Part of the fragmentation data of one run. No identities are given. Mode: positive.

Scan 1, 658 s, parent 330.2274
56.9260/12|57.9971/7|74.0640/14|81.0480/10
83.9320/7|84.9411/21|86.0411/7|91.0331/100
95.0881/8|99.0351/27|102.1160/10|109.0760/7
115.0421/34|123.0881/56|142.9480/7|144.8750/7
148.9690/43|172.0920/7|190.1320/13|195.0970/9
201.9461/8|223.0710/26|227.0460/9|241.1180/19
267.1110/8|271.0940/8|277.1630/8|312.1480/10

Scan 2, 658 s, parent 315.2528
54.9340/2|56.9411/4|58.0060/3|59.9530/8
62.0120/4|69.0100/2|71.0611/3|84.1161/4
85.0471/69|97.0961/2|99.1060/2|115.0111/4
122.0570/2|123.1080/16|128.1510/3|139.1120/3
144.0151/5|150.0430/3|155.1570/4|158.9861/15
176.0980/27|184.0960/9|203.1541/3|216.0990/100
228.1831/3|257.1460/13|260.2080/4|299.0461/2

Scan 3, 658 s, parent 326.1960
57.0171/36|58.9561/66|68.9851/5|71.1030/11
84.0961/6|85.0900/18|88.0670/11|94.9770/6
110.9981/7|117.0840/11|121.0990/28|125.1190/6
126.8880/6|152.0040/6|165.0340/10|175.0620/6
183.1370/8|184.1260/8|194.1401/11|229.1480/5
235.1020/5|242.2511/6|248.9931/5|250.2640/4
281.0760/9|307.9661/5|309.1331/8|326.2000/100

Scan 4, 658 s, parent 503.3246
73.0321/33|86.0900/100|88.0651/69|119.1130/20
121.0291/84|123.1361/44|124.1141/20|136.1411/30
149.0421/30|167.0210/56|168.0160/26|181.1651/31
194.9871/21|202.0940/30|238.9911/39|281.0030/32
299.1110/87|328.0670/26|344.9470/34|371.1920/21
409.0920/49|411.1950/26|414.8111/31|415.2510/26
431.7371/31|437.4281/47|467.1711/46|485.2890/54

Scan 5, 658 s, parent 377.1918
54.9820/91|55.9340/44|56.9910/58|81.0290/65
83.0750/54|84.1050/79|85.0480/67|87.0900/36
95.0900/40|97.0930/58|99.0711/71|102.1080/100
107.1411/42|109.0690/40|113.0331/41|114.9670/57
121.9590/39|123.0941/88|124.1541/63|125.1230/56
129.0090/58|135.0931/58|142.9660/50|149.1300/34
202.0161/43|235.2630/63|237.1871/39|336.1620/75

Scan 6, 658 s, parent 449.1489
57.0140/3|83.0061/3|119.1230/4|120.1530/2
133.0291/9|134.0230/6|135.0260/3|151.0600/2
298.1700/4|337.0580/76|361.1681/1|393.0891/100
414.1151/1

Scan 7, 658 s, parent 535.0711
61.9590/100|123.0430/19|149.0040/13|167.0300/7
184.1370/7|202.0650/5|221.0030/5|221.8840/5
222.9690/8|225.0601/17|226.9820/6|239.0720/7
240.0280/10|240.9160/12|298.8631/6|301.0860/12
325.7760/7|334.9150/15|370.9780/7|375.8600/6
439.4970/13|440.0270/20|440.4200/14|485.2040/12
501.5610/5|517.1750/12|517.9030/14|518.2360/12

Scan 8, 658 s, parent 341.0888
56.9911/2|69.0450/2|73.0070/58|75.1010/4
81.0720/6|83.0530/2|85.0240/3|91.0870/51
95.0751/4|97.0551/2|99.0171/63|107.1100/3
123.0721/4|133.0571/16|137.0030/3|140.1460/2
164.9081/8|177.0220/100|181.1751/2|208.9060/8
257.2170/2|267.1700/4|281.0260/3|285.1950/4
295.0011/5|313.1290/2|323.2370/7|324.9741/17

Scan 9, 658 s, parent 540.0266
102.0780/30|108.0450/17|113.9210/16|115.0360/18
123.1230/25|124.0310/37|151.1850/20|166.0910/28
209.9251/25|216.2351/31|222.9030/25|283.9920/21
284.9951/19|299.2061/16|299.8630/21|300.9550/100
303.1220/18|305.9090/24|326.9350/21|334.8310/22
367.1511/34|413.9010/32|415.9990/18|444.4030/23
447.6800/25|468.1421/19|480.0601/20|522.3420/20

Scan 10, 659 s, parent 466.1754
81.0400/4|90.8800/3|114.9481/3|123.1210/13
165.0930/2|166.0411/4|170.9580/2|182.1521/3
245.1411/5|317.9940/4|335.0770/2|336.9731/4
337.3761/4|337.9130/7|338.3370/3|351.0831/3
353.0361/2|354.9761/2|355.8621/3|393.1510/14
394.1360/100|407.3411/6|409.1520/3|411.0041/9
423.0531/2|449.2350/5|450.0021/11|450.3890/7

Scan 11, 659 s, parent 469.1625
102.0520/13|117.1080/4|123.0971/20|133.0540/55
142.8420/4|168.1380/12|184.0280/7|202.0931/10
213.2290/4|298.0950/4|301.0081/5|302.9311/9
319.0891/62|323.1851/5|329.1790/9|341.1800/4
346.8371/7|395.0800/4|397.8700/4|409.2241/4
422.0860/8|422.4211/11|423.2570/57|432.9691/4
439.3380/12|441.2361/8|451.2260/76|452.2300/100

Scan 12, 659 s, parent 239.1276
54.9890/10|56.9941/39|69.0701/12|71.0070/11
72.9511/35|80.9530/15|83.0790/15|89.0240/26
91.0210/56|95.1190/21|97.0720/10|105.0291/33
107.0220/12|109.1020/22|119.1580/14|121.1080/19
123.0721/35|125.0170/11|133.1100/20|137.0470/12
161.0570/14|163.0530/19|165.0390/20|179.0950/34
193.1301/15|197.2000/12|207.0891/23|221.1150/100

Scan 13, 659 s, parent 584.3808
80.9971/9|83.0380/6|83.9401/9|102.1100/28
123.1070/53|144.9211/8|166.1411/9|183.9201/7
202.0401/47|216.1431/100|235.2260/8|284.2521/39
285.0770/6|297.2431/7|298.0531/8|314.0060/6
324.1610/17|328.0500/6|361.9561/7|371.1690/51
377.2110/8|385.2290/25|397.8480/6|467.3741/8
485.3850/11|489.0660/7|567.2560/7|567.7311/9

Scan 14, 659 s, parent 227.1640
54.9841/100|56.9460/5|67.0321/3|69.0520/5
71.0321/2|72.9540/16|79.0001/2|80.9840/4
83.0760/46|84.9930/3|91.0011/2|93.0801/2
95.0731/6|97.0340/4|100.0921/2|107.1430/4
109.1410/5|111.0910/2|121.0370/7|123.0741/4
125.1420/2|134.9990/2|149.0690/3|151.0490/3
153.0031/2|170.9981/4|181.1100/2|209.0760/4

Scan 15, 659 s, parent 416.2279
73.0510/3|74.1020/1|84.1050/2|91.0220/4
92.0910/1|107.1211/1|110.9940/3|119.1320/100
120.1451/58|123.1151/7|129.0350/4|132.9491/2
135.1360/4|136.0570/2|145.0490/2|146.8870/1
158.9500/1|162.1341/2|193.1840/1|202.0420/6
216.0600/13|228.1321/1|255.2001/3|284.1790/2
344.9610/1|345.9530/4|356.2850/1|416.2271/29

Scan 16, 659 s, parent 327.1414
56.9790/4|67.0271/4|71.0090/4|81.0250/2
83.0190/2|84.0510/2|85.0731/3|95.0770/5
99.0421/100|100.0920/2|109.1090/3|121.1621/3
123.0790/7|137.0160/4|139.0740/3|153.0181/10
162.9400/2|171.1130/3|174.9750/15|179.0361/2
197.0570/2|215.0991/3|228.1100/4|229.1241/5
232.9621/21|250.9670/11|267.0471/3|309.2360/3

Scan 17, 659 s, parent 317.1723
57.0280/21|80.9461/12|83.0320/12|84.9591/79
86.0580/31|95.0590/12|102.0380/34|103.0740/26
109.0511/18|111.0150/13|121.1271/29|123.0460/37
124.1390/17|129.0501/13|135.1061/19|145.0560/13
159.1220/24|165.0840/14|177.1361/15|197.1020/14
202.1470/14|216.1140/50|217.1391/100|243.0970/13
261.1960/13|275.1640/13|281.3460/11|299.0640/23

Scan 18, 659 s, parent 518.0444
61.9290/100|80.9610/7|88.0960/13|90.9791/6
102.0110/15|123.1210/29|183.9890/11|202.1280/15
221.1250/16|225.1760/24|226.1250/7|239.1170/8
256.2370/8|299.7920/12|331.0970/7|348.0530/10
351.7681/8|355.9500/7|376.0150/6|379.2230/8
386.3000/7|392.6710/7|399.7390/7|401.8381/11
413.2360/8|465.2750/7|500.1811/10|500.9391/10

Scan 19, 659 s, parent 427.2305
57.0340/8|68.9900/1|71.0721/14|81.0370/4
95.1090/1|96.9980/3|107.0881/1|121.0731/11
123.1410/2|131.1190/2|133.1201/3|139.1181/28
149.0291/3|157.0980/2|167.0750/2|185.1470/27
203.1160/100|216.0210/1

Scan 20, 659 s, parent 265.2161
57.0180/99|58.8890/50|66.9271/37|69.0421/60
81.1060/56|95.0690/66|102.0831/49|107.0661/50
109.1140/55|111.0480/95|116.9881/54|121.0710/74
123.1190/67|125.1300/40|133.0770/50|135.0591/80
145.0961/56|149.0700/62|159.0371/43|163.0841/51
164.9980/34|166.9980/53|176.9990/100|205.2200/82
209.1490/69|218.9950/41|222.8881/86|247.0260/73

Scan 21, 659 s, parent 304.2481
54.9780/6|57.0490/6|58.0480/4|66.9401/3
68.9921/42|71.0291/6|73.0810/4|82.9710/4
85.1070/4|91.0981/4|99.0031/13|102.0780/3
111.1341/100|113.0321/72|121.0520/7|123.0620/8
139.0450/4|143.0750/3|158.9680/4|198.9721/7
202.0780/3|205.1730/4|215.1441/5|241.1860/3
257.9840/6|276.0100/5|286.0530/3|287.1540/4

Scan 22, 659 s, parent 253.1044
56.9660/68|66.9950/12|69.0520/22|70.9880/11
81.0310/25|83.0540/21|84.9890/18|95.1160/47
97.0730/38|98.9581/98|104.9810/14|107.1270/17
109.1160/36|119.0441/20|120.9710/18|123.1100/42
124.9990/11|133.0190/21|135.0420/18|136.9700/19
140.9171/62|151.0921/18|165.1020/13|179.0520/100
195.0600/12|197.0740/75|207.0840/21|225.0470/16

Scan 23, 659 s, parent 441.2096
58.0080/3|99.0621/100|102.1011/9|119.0331/4
123.0100/12|133.1410/6|136.9600/4|140.1651/5
143.1820/3|152.8471/3|163.0670/2|165.1700/3
192.9710/2|202.0000/4|220.9801/2|237.0661/2
269.0710/2|285.2660/3|312.1740/2|325.2131/3
345.0410/3|352.0390/49|353.2010/2|371.2411/2
381.0921/2|382.0660/3|385.3331/3|423.2191/4

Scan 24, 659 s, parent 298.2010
57.0040/6|68.9681/4|70.0791/2|71.0740/2
72.9860/3|81.0370/7|82.0080/2|83.0740/6
85.0290/3|91.0350/3|95.0840/2|105.1330/3
107.0671/3|108.9820/3|111.0811/3|123.1271/3
133.1060/80|134.0880/100|152.1280/3|165.0750/7
166.0790/7|167.1670/12|226.1131/4|227.0211/6
227.9881/7|270.1490/3|280.2380/3|298.2040/23

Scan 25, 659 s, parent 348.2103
72.8810/7|81.0090/24|82.9500/4|84.0980/9
85.0390/6|95.0690/8|99.0080/36|111.0080/5
113.0391/32|117.0241/5|120.9271/4|122.0970/4
123.0920/17|143.0001/11|160.9451/7|169.2050/5
171.1651/5|184.0981/100|206.1700/4|219.1110/5
225.0691/7|258.9880/4|259.3240/8|270.0171/4
271.0641/5|287.0570/6|330.1051/7|331.2010/6

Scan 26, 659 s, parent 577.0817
61.9700/8|80.9730/14|84.0351/10|103.9940/39
123.1610/29|133.1150/15|184.0891/9|202.1030/26
203.1570/7|216.1521/6|238.9601/11|255.0540/7
272.2151/7|284.8200/10|285.1700/11|327.1931/10
335.1150/7|355.0410/13|376.1360/31|385.4400/7
407.2791/6|425.9790/8|426.3050/6|476.9700/28
526.9840/9|542.2341/10|549.3200/9|577.0770/100

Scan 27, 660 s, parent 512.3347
58.9241/3|59.9760/2|81.0370/2|86.0570/2
109.0860/2|113.0770/5|123.1430/8|139.0010/2
184.0500/100|202.1360/2|210.0750/3|226.7390/2
257.9730/4|262.0791/3|312.8851/3|320.1151/3
345.7260/2|364.6790/2|373.0040/2|381.1940/2
434.6890/4|445.4371/4|453.9801/5|466.4170/3
468.2080/4|477.1060/3|480.4230/3|494.3480/27

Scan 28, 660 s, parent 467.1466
98.9720/3|120.9421/3|123.0570/4|133.0690/4
149.0201/3|181.0620/5|182.0700/4|183.1331/4
193.0800/3|212.1230/4|255.2100/4|291.0300/4
332.6641/4|335.2561/6|337.0751/11|337.9970/14
355.0540/4|393.0190/21|393.4170/18|394.1990/100
407.1131/4|410.9970/8|411.4221/3|414.2330/5
421.1820/3|425.2521/3|449.1610/5|450.2161/18

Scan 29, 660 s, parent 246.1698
55.0010/20|56.9410/25|69.0290/82|70.9320/12
73.0961/19|83.0660/26|83.9930/23|87.9930/17
95.0610/12|98.9930/20|100.9600/22|102.0770/32
105.9550/16|109.0600/37|110.9840/40|114.0130/21
115.0150/100|118.0921/13|119.0241/14|123.1431/18
137.1020/14|146.0590/16|161.9250/49|188.9661/25
190.0000/13|217.8781/28|228.0880/24|229.0620/11

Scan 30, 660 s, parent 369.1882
73.0450/6|85.0490/4|85.9910/2|90.9771/7
95.0550/2|123.0950/5|148.9671/95|165.0570/2
167.0350/82|167.8910/1|169.0240/2|181.0881/1
183.0710/2|197.0361/2|203.0530/3|205.1040/2
224.9711/8|226.2540/4|226.9110/2|280.9930/22
282.9880/3|283.3350/3|299.0410/100|300.2210/2
309.2690/2|326.7090/3|327.1340/27|351.1610/2

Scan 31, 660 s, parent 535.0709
61.9211/3|73.0440/3|91.0350/4|123.0790/4
149.1230/17|167.0780/16|183.9150/2|184.2340/2
202.0380/2|216.0731/4|221.0391/6|223.0910/5
225.0750/4|239.1550/8|260.0880/3|281.0390/14
284.6850/3|297.2040/3|298.9480/100|325.7071/2
336.1781/2|344.9700/14|358.9450/13|413.7180/2
415.1060/38|503.0700/13|518.3730/2|519.1810/3

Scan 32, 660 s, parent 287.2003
54.9621/10|56.9500/9|69.0231/27|80.9691/8
82.9350/9|97.1000/12|99.0000/29|107.0311/7
112.1340/8|113.0750/17|121.0020/8|123.1191/7
135.0251/27|135.9771/20|148.9720/9|159.0520/8
161.0870/9|171.0520/11|171.8730/7|174.1060/6
174.9140/8|201.0530/60|201.9930/100|213.1831/11
226.0771/9|231.0600/6|245.0741/8|269.1331/25

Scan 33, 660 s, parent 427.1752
57.0360/11|69.0950/2|71.0321/16|81.0820/4
83.0560/1|95.0610/1|107.0830/1|111.1290/2
119.0730/1|121.1200/11|123.1660/2|133.1430/3
139.1171/26|149.0660/3|157.0840/3|167.1070/3
185.0760/25|202.1640/3|203.1290/100|205.2061/1

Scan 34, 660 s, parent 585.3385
66.9390/7|81.0800/8|102.0581/41|123.0571/62
158.1040/8|158.9890/7|166.1260/7|184.1120/33
202.1010/41|216.0730/100|284.2210/41|295.2471/10
298.0480/15|298.3551/8|302.0560/21|357.0830/8
359.8560/15|371.0100/18|385.3340/18|402.2250/8
453.1960/14|453.6740/8|462.3641/11|467.3190/7
485.1600/8|504.1541/9|529.1080/7|567.2530/10

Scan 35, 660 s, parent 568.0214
80.9880/26|84.0050/27|102.0240/11|123.1070/45
124.0651/14|184.0790/11|201.9740/64|215.8981/11
284.1120/25|285.1670/23|302.3201/11|315.9830/11
326.3880/29|363.1140/11|367.1400/28|397.8900/14
402.0760/11|411.9841/18|413.7591/14|425.8500/37
426.2690/24|427.0040/32|467.8260/11|482.2390/14
485.3450/18|486.2840/44|526.7950/100|533.0510/44

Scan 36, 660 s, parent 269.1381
55.0310/55|57.0181/86|57.9390/29|69.0310/34
71.0140/33|78.9880/22|85.0001/26|87.9970/26
97.8940/13|99.0080/100|100.0290/83|102.9910/24
109.1020/32|110.1441/26|113.9850/16|138.0360/33
149.0070/21|152.9111/29|158.0570/56|161.0840/13
165.1171/21|195.0911/14|196.1370/21|196.9630/24
210.9590/13|228.1410/16|242.0670/17|251.9941/37

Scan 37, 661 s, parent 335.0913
57.0480/7|81.0291/6|84.0550/6|84.9731/9
90.9500/8|99.0900/4|102.1300/10|109.1470/6
120.9871/100|123.1590/7|133.0090/5|137.0381/7
143.0820/3|145.0140/4|147.1190/4|148.9800/26
163.1931/4|165.0040/8|170.9600/4|184.0150/9
189.1400/4|202.1980/11|203.0580/9|205.1470/4
241.0650/64|271.3201/6|307.0020/7|317.2690/7

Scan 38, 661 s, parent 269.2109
54.8991/30|57.0030/12|69.0191/6|70.9480/6
81.0711/6|83.0120/8|85.0430/3|94.9881/5
97.0800/4|99.0770/100|105.0740/4|109.0620/5
111.1470/4|120.9630/5|123.1180/6|125.0850/3
133.0410/3|137.1310/2|149.1100/2|151.0911/3
165.1190/7|166.9520/3|195.1151/2|209.1290/4
211.0601/2|227.0150/2|241.0360/3|251.0740/6

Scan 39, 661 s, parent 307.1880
57.0401/17|59.0121/12|69.0991/11|83.0370/8
95.1261/18|98.9960/8|107.0780/8|109.0920/25
111.0220/10|121.0400/100|123.0881/19|133.1650/9
137.1120/10|146.9830/7|148.8850/13|163.0811/10
165.0751/19|175.1460/8|177.0251/9|189.1640/10
213.0460/58|232.9251/10|243.2191/13|247.1420/15
249.1480/13|261.1560/9|271.1120/10|289.1841/18

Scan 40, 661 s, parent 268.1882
56.8890/38|58.9171/31|79.0150/14|81.0570/22
81.9280/36|95.9980/12|106.9350/17|111.9960/13
120.9660/12|123.1560/33|124.1470/17|133.9400/12
155.0760/13|165.9200/19|168.0000/15|177.0871/33
179.1340/16|181.9890/19|193.2421/13|194.0690/12
197.1781/12|201.8790/11|204.0910/13|205.0980/19
207.9811/34|240.0831/22|250.1030/100|250.9240/16

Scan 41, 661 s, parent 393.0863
54.9480/2|57.0450/10|70.9260/2|71.9631/2
81.0220/2|83.0810/19|98.9910/2|123.1360/3
149.0531/5|150.0510/3|150.9950/5|159.1380/2
163.0651/2|166.0060/2|174.9501/4|181.0270/2
202.1420/2|223.1221/1|227.0290/4|239.1561/3
261.0570/2|299.1420/1|333.1381/3|337.1070/100
337.8110/2|358.1181/1|375.0951/4|376.1870/2

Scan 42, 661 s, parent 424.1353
54.8981/4|56.9870/6|81.0550/5|83.0541/5
84.0450/8|98.9751/100|102.1040/14|123.1430/17
141.9140/4|143.0491/10|145.0870/7|184.2070/6
201.1381/3|202.0720/14|216.2261/6|227.0761/6
227.9750/4|238.2850/5|284.2661/5|285.0291/6
324.2601/3|332.1380/4|346.2130/7|352.2151/6
356.8410/4|363.8140/4|382.2110/4|406.1651/5

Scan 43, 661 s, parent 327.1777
56.9620/5|58.9620/3|66.9250/4|71.0681/2
83.0850/3|94.9680/9|99.0520/100|100.0730/3
109.0631/5|113.1441/4|120.9920/5|123.1190/5
125.1021/3|127.0770/3|132.9910/4|151.9780/3
153.0940/17|164.1420/4|171.1241/4|174.9091/13
215.0290/6|226.9960/2|228.0600/3|229.1661/3
233.0620/23|251.0560/10|271.1801/4|309.1371/4

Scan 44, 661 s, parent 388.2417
54.9790/12|57.0410/17|57.9261/14|71.0430/25
81.0530/20|101.0301/40|111.0880/100|123.1261/58
129.0470/97|143.0161/13|144.0710/13|144.9361/19
147.0201/80|158.9170/10|184.0621/24|202.1060/69
216.0410/18|223.0621/14|225.9991/21|226.9680/27
227.9980/14|241.0231/12|242.1771/11|250.1300/19
284.9270/12|285.2610/10|335.3630/15|352.1660/10

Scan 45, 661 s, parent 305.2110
56.9490/7|69.0050/6|80.9781/3|82.9960/3
93.0210/4|95.0770/6|101.9960/4|107.1430/6
109.0840/9|111.0560/7|113.0711/4|119.0901/4
121.1010/9|123.0571/6|135.0720/8|137.0900/5
145.1760/5|161.0460/4|164.0780/100|202.0720/6
203.0540/5|216.9960/4|231.1840/4|245.1400/6
259.1520/11|269.1451/4|286.9910/5|287.2940/4

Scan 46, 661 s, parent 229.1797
55.0041/12|57.0481/3|67.0240/4|67.9820/2
69.0761/14|80.9971/5|81.9241/2|83.0040/6
84.0560/3|88.0501/6|95.0841/8|96.9440/3
100.1090/100|101.1320/3|105.0200/3|108.0250/13
109.1410/5|110.1000/4|114.0900/11|115.0780/6
123.0750/2|134.1191/2|142.0311/3|146.9990/2
150.9420/4|168.9741/2|173.1091/2|201.0890/3

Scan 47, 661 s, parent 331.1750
54.9510/8|56.9751/8|68.9300/4|73.0560/7
81.0531/10|91.0130/7|99.0180/100|108.0880/9
109.0991/5|110.8940/4|114.9600/5|116.9360/5
121.1150/6|123.0411/6|124.0970/5|148.9610/7
164.9371/5|169.0381/5|176.9771/8|202.0570/5
215.0091/6|222.1170/4|228.9630/11|238.0380/4
271.0530/20|295.2731/4|303.0760/5|313.2100/6

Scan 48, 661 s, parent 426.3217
58.9540/13|70.9490/13|83.9570/22|85.0451/21
99.0150/16|100.9950/27|123.1340/32|137.1100/14
141.9200/12|144.9340/18|169.1621/12|202.1930/81
209.0301/21|210.1661/13|227.0440/13|228.9940/62
271.0900/100|284.2971/16|285.0581/58|302.1140/46
326.1570/32|349.0701/31|355.1820/36|367.3140/18
399.4590/12|408.0170/12|408.4040/22|409.2191/28

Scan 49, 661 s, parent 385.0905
73.0151/12|81.0790/5|84.0600/4|90.9621/18
99.1100/28|102.0821/26|123.1130/14|148.9910/19
160.0090/8|167.0140/16|193.1711/9|202.1371/13
216.1720/3|221.0640/32|225.0211/100|227.0080/19
234.0860/6|239.0551/42|244.0461/6|284.2630/5
284.7040/6|285.2130/5|295.0930/10|299.0080/26
302.1110/4|313.1530/4|334.6741/6|335.2891/9

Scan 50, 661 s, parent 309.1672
56.9691/14|58.9531/100|69.0350/6|71.1030/6
80.9230/9|85.0590/7|95.0401/9|99.0461/7
109.0790/11|111.0381/5|120.9750/6|123.0010/54
135.1000/12|140.9371/5|147.0000/11|158.9230/6
163.0150/6|165.0020/9|189.0640/5|193.0410/6
195.2040/5|213.0701/8|225.1320/6|235.0400/6
249.0131/9|250.8600/5|263.1481/9|291.2220/14

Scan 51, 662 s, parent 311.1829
54.9320/3|56.9810/11|69.0161/7|73.0100/17
81.0050/3|83.1030/3|91.0460/24|97.0550/3
101.0920/5|107.1440/3|111.0680/4|120.9771/5
123.0691/10|125.0130/3|133.1280/3|147.1161/5
149.0840/5|167.0310/3|195.0381/3|208.9780/5
221.0641/87|225.0181/46|227.0090/7|237.0790/7
239.1100/100|251.1210/11|265.1530/4|293.1200/7

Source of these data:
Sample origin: Homo sapiens
Acquired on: Orbitrap Eclipse
Method: MS/MS in quadrupole linear ion trap
Material: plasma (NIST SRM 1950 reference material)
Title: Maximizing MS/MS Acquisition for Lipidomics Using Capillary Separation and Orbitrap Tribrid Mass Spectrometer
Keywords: lipidomics, nanoLC, tribrid instrument
